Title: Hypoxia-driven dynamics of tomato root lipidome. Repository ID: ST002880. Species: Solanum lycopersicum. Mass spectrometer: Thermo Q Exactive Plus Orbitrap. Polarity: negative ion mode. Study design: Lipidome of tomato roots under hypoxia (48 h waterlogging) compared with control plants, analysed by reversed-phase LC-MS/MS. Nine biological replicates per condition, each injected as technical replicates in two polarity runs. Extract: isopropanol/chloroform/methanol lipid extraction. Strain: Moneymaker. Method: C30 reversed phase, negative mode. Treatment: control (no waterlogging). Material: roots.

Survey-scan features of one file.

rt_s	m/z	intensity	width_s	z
607	551.1992	7.7e4	16	1
608	112.9883	1.5e5	50	-
608	112.9804	1.4e5	29	-
608	148.9380	8.4e4	22	-
608	708.4621	6.7e4	22	1
611	112.9448	1.4e5	42	-
612	839.4990	3.6e5	8	1
612	669.4959	8.2e4	11	1
612	437.2060	7.7e4	19	1
613	112.9803	1.4e5	35	-
613	829.4881	9.1e4	8	1
615	697.4903	4.0e5	14	1
616	817.4879	1.9e5	10	1
616	112.9977	6.9e4	19	-
618	113.0233	1.9e5	8	-
618	383.2595	1.7e5	19	-
618	598.1915	5.4e4	19	-
619	109.0664	1.6e5	14	-
619	115.9153	1.1e5	24	-
619	109.1779	9.1e4	16	-
622	608.3939	1.2e5	14	1
622	116.9238	7.4e4	21	-
622	116.8860	5.8e4	31	-
624	127.0388	1.0e5	19	-
624	622.4104	6.9e4	8	-
624	192.8898	6.3e4	32	-
624	780.4827	5.7e4	11	1
624	838.4336	5.3e4	16	-
624	692.4383	5.1e4	45	-
626	621.4376	4.9e5	14	1
626	136.8905	2.8e5	11	-
626	216.8792	2.6e5	16	-
626	138.0185	2.3e5	186	-
626	336.8558	2.0e5	50	-
626	224.8800	1.9e5	13	-
626	190.8876	1.7e5	21	-
626	334.8549	1.5e5	48	-
626	218.8776	1.5e5	18	-
626	160.8917	1.2e5	96	-
626	335.8561	1.1e5	11	-
626	338.8578	1.0e5	15	-
626	135.8937	8.8e4	13	-
626	332.8555	7.4e4	50	-
626	189.8884	7.4e4	13	-
626	144.9281	7.2e4	16	-
626	246.8237	5.4e4	18	-
627	222.8779	4.7e5	14	-
627	220.8771	3.1e5	18	-
627	219.8783	3.0e5	18	-
627	806.4984	2.7e5	16	1
627	221.8784	2.0e5	13	-
627	333.8561	1.3e5	51	-
627	187.8881	1.2e5	19	-
627	184.8891	1.2e5	16	-
627	188.8871	1.2e5	26	-
627	330.8571	1.1e5	51	-
627	161.8930	7.6e4	35	-
627	186.8873	5.7e4	31	-
629	157.9001	1.3e5	53	-
629	148.9380	9.9e4	32	-
630	121.0282	2.6e5	39	-
630	791.4957	1.2e5	11	1
630	116.9683	6.6e4	13	-
632	691.4351	9.8e4	50	-
632	193.9308	6.7e4	21	-
632	574.4516	5.8e4	10	-
634	158.9678	1.3e5	66	-
634	115.9152	1.3e5	25	-
634	206.8828	8.7e4	42	-
634	818.5553	5.1e4	10	-
635	162.8925	2.0e5	58	-
635	810.5297	1.8e5	11	1
635	112.9443	1.1e5	19	-
635	591.4305	7.2e4	10	-
637	643.1791	2.3e5	27	1
637	597.1892	1.7e5	13	1
637	160.9345	1.2e5	43	-
637	437.2058	1.0e5	10	1
637	629.1268	9.3e4	11	1
637	583.1369	8.7e4	40	-
637	551.1994	8.7e4	13	-
637	144.9279	8.2e4	19	-
637	207.1386	7.8e4	86	-
637	204.8821	6.0e4	43	-
637	203.8832	5.4e4	48	-
637	483.1960	5.2e4	14	-
638	112.9806	1.5e5	10	-
638	158.9689	1.4e5	27	-
638	789.5165	1.4e5	8	1
638	159.0398	1.0e5	32	-
638	158.8922	7.3e4	25	-
640	100.9246	4.5e5	32	-
640	115.9599	1.4e5	21	-
640	618.4779	1.3e5	21	-
640	784.5140	7.9e4	18	-
640	144.9789	7.8e4	26	-
640	116.9682	7.7e4	11	-
640	843.5034	7.1e4	10	1
642	772.5140	3.3e5	13	1
642	213.9103	2.0e5	51	-
642	115.9152	1.6e5	27	-
642	304.8987	1.0e5	39	-
642	164.8946	8.7e4	74	-
642	314.8614	6.0e4	40	-
642	112.9977	5.4e4	18	-
642	320.8609	5.1e4	39	-
643	199.8505	4.5e5	47	-
643	160.9901	1.2e5	56	-
643	119.9231	9.8e4	45	-
643	805.4878	9.8e4	10	-
643	242.9057	6.6e4	29	-
643	711.5058	5.4e4	18	-
645	112.9884	1.5e5	24	-
645	159.8929	1.2e5	226	-
645	729.4721	1.2e5	11	1
645	144.9284	9.9e4	35	-
645	116.9313	7.6e4	56	-
645	490.7861	4.8e4	39	-
646	156.8939	1.1e5	110	-
646	287.9040	4.9e4	31	-
648	116.9237	1.1e5	24	-
648	619.4814	5.4e4	18	-
648	100.9447	4.7e4	37	-
650	303.8987	3.8e5	48	-
650	417.8761	1.6e5	34	1
650	200.8510	1.1e5	48	-
650	214.9089	7.9e4	42	-
650	197.8560	5.1e4	30	-
651	257.9086	1.2e5	42	-
651	228.9056	1.0e5	34	-
651	244.8487	7.1e4	35	-
651	112.9974	6.8e4	8	-
651	204.9399	6.6e4	53	-
653	778.5035	5.2e5	14	1
653	210.9160	1.3e5	39	-
653	824.5453	1.3e5	13	1
653	332.8268	8.4e4	35	-
654	112.9455	1.5e5	42	-
654	115.8791	1.4e5	39	-
654	198.8638	1.4e5	50	-
654	158.9100	1.0e5	56	-
654	127.0389	1.0e5	59	-
654	144.8660	7.9e4	39	-
656	100.9246	4.8e5	21	-
656	158.8922	6.2e4	22	-
656	301.9042	5.9e4	30	-
658	131.9145	2.8e5	57	-
658	274.8960	1.1e5	50	-
658	144.9164	8.6e4	24	-
658	202.8569	6.3e4	50	-
659	226.9782	3.0e5	42	-
659	722.4773	2.0e5	14	1
659	113.0240	1.5e5	10	-
659	752.5241	1.1e5	18	1
661	115.9607	1.2e5	13	-
663	201.8585	2.5e5	50	-
663	717.4721	1.6e5	16	1
663	260.8991	1.3e5	50	-
663	793.5118	1.1e5	13	-
663	112.9462	1.1e5	10	-
663	115.8799	1.1e5	11	-
663	957.5792	8.4e4	16	-
663	158.9111	8.2e4	11	-
663	144.8672	6.3e4	11	-
663	228.8536	5.8e4	29	-
663	119.9334	5.3e4	42	-
664	259.9008	4.4e5	50	-
664	160.9174	2.6e5	54	-
664	256.9064	2.3e5	50	-
664	115.9160	1.2e5	11	-
664	158.9690	1.1e5	16	-
664	696.4615	9.0e4	14	-
666	684.4616	2.6e5	13	1
666	744.5274	2.2e5	18	1
666	115.9154	1.6e5	26	-
666	112.9801	1.4e5	13	-
666	456.2190	7.9e4	10	-
666	144.9795	7.6e4	27	-
666	411.2211	6.1e4	10	-
666	343.8530	5.7e4	53	-
666	840.5403	5.0e4	11	-
666	564.4040	4.8e4	14	-
666	158.8921	4.8e4	11	-
667	815.4991	4.6e5	16	1
667	113.0231	2.1e5	8	-
667	526.4480	1.4e5	11	1
667	115.9595	1.3e5	16	-
667	159.0400	1.0e5	16	-
667	116.9681	7.6e4	27	-
667	158.9898	6.6e4	51	-
667	640.4253	6.3e4	8	1
667	594.4356	5.9e4	10	1
669	920.5962	4.2e5	16	1
669	794.4974	1.8e5	8	1
669	193.0378	8.5e4	124	-
669	623.4534	6.9e4	14	-
671	776.5539	2.7e5	13	1
671	652.4567	2.4e5	14	1
671	819.5031	1.9e5	7	-
671	112.9899	5.9e4	18	-
